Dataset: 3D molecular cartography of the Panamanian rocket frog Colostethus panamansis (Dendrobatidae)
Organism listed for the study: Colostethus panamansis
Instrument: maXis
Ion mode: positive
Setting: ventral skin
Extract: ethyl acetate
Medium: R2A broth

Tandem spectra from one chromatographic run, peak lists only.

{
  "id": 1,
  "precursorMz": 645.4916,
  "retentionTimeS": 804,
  "productMz": [111.1148, 133.0843, 144.0755, 177.1119, 210.1104, 221.1329, 283.1771, 309.2816, 371.2341, 377.2077, 619.4258, 641.9444, 642.4437, 643.4774],
  "RelativeIntensity": [13, 100, 21, 71, 14, 25, 12, 13, 13, 19, 12, 16, 13, 61]
}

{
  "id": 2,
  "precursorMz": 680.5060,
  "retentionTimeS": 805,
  "productMz": [337.0977, 365.1372, 439.2013, 440.2063, 495.2661, 496.2680, 497.2730, 551.3286, 552.3320, 553.3349, 607.3920, 608.3988, 663.4567, 664.4633],
  "RelativeIntensity": [5, 10, 23, 5, 100, 36, 5, 88, 31, 6, 67, 28, 34, 15]
}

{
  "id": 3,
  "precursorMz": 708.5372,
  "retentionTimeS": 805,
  "productMz": [309.2783, 365.1367, 439.2003, 495.2699, 496.2646, 551.3267, 552.3369, 607.3912, 608.3936, 609.3898, 663.4556, 664.4588, 665.4544, 706.5029],
  "RelativeIntensity": [13, 23, 23, 66, 37, 100, 52, 77, 58, 16, 88, 43, 15, 14]
}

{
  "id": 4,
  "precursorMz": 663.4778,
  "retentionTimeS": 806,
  "productMz": [133.0847, 311.2934, 383.1389, 439.2018, 440.2040, 495.2628, 496.2671, 497.2705, 551.3254, 552.3314, 553.3376, 607.3893, 608.3959, 609.3831],
  "RelativeIntensity": [4, 4, 10, 39, 13, 100, 24, 5, 65, 26, 11, 35, 12, 5]
}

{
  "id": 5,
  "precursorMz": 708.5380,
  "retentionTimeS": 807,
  "productMz": [133.0851, 365.1405, 439.2061, 495.2667, 496.2747, 551.3287, 552.3351, 553.3348, 607.3912, 608.3932, 609.4046, 663.4543, 664.4477, 705.5159],
  "RelativeIntensity": [13, 13, 18, 68, 23, 100, 20, 12, 65, 25, 10, 40, 13, 9]
}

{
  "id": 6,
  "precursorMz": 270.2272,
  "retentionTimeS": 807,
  "productMz": [124.1176, 140.1066, 150.0903, 167.0692, 167.1194, 168.1025, 169.1036, 170.0889, 179.1127, 207.1487, 224.1228, 225.1606, 226.1462, 227.1470],
  "RelativeIntensity": [7, 38, 6, 6, 26, 60, 8, 8, 10, 55, 9, 100, 45, 9]
}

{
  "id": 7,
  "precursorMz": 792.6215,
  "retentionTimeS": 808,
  "productMz": [114.0957, 127.0864, 128.0824, 130.1595, 139.0992, 349.1921, 359.0391, 395.3593, 716.4745, 738.9869, 749.5055, 760.4827, 761.9518, 790.5750],
  "RelativeIntensity": [75, 52, 41, 77, 53, 55, 49, 43, 48, 72, 42, 73, 46, 100]
}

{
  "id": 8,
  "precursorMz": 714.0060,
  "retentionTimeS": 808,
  "productMz": [133.0863, 144.0799, 166.0901, 177.1155, 221.1353, 232.1264, 309.2762, 313.3072, 421.2418, 665.4600, 666.4549, 683.3730, 701.3853, 710.5554],
  "RelativeIntensity": [100, 20, 39, 57, 34, 16, 18, 30, 21, 15, 16, 16, 18, 15]
}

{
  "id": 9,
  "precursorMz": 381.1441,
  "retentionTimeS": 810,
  "productMz": [126.0895, 127.0972, 135.0771, 168.1031, 209.0775, 225.1652, 234.1187, 235.1275, 238.1414, 273.1791, 291.1662, 307.1404, 336.2319, 379.2248],
  "RelativeIntensity": [32, 27, 25, 30, 37, 25, 34, 24, 26, 23, 73, 26, 100, 23]
}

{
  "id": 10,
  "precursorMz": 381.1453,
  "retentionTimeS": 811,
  "productMz": [138.0558, 165.0885, 180.1030, 222.0820, 225.1540, 234.1057, 236.0755, 236.1209, 251.1081, 263.1284, 274.1465, 291.1829, 306.2096, 336.2280],
  "RelativeIntensity": [33, 45, 45, 37, 41, 77, 40, 56, 38, 34, 36, 68, 36, 100]
}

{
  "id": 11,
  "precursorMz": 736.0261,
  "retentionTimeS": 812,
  "productMz": [133.0849, 141.1636, 166.0860, 177.1110, 181.1959, 210.1118, 221.1402, 233.1392, 252.1546, 283.1731, 357.9344, 365.1255, 691.5018, 734.5181],
  "RelativeIntensity": [100, 39, 50, 100, 32, 26, 75, 29, 30, 29, 27, 27, 40, 36]
}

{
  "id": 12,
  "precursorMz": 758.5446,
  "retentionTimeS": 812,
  "productMz": [102.0609, 117.0889, 133.0869, 177.1117, 210.1163, 221.1381, 337.1027, 377.2182, 421.2386, 503.0966, 756.0320, 756.4980, 756.5427, 757.0191],
  "RelativeIntensity": [34, 43, 62, 100, 34, 64, 68, 40, 58, 33, 65, 35, 49, 43]
}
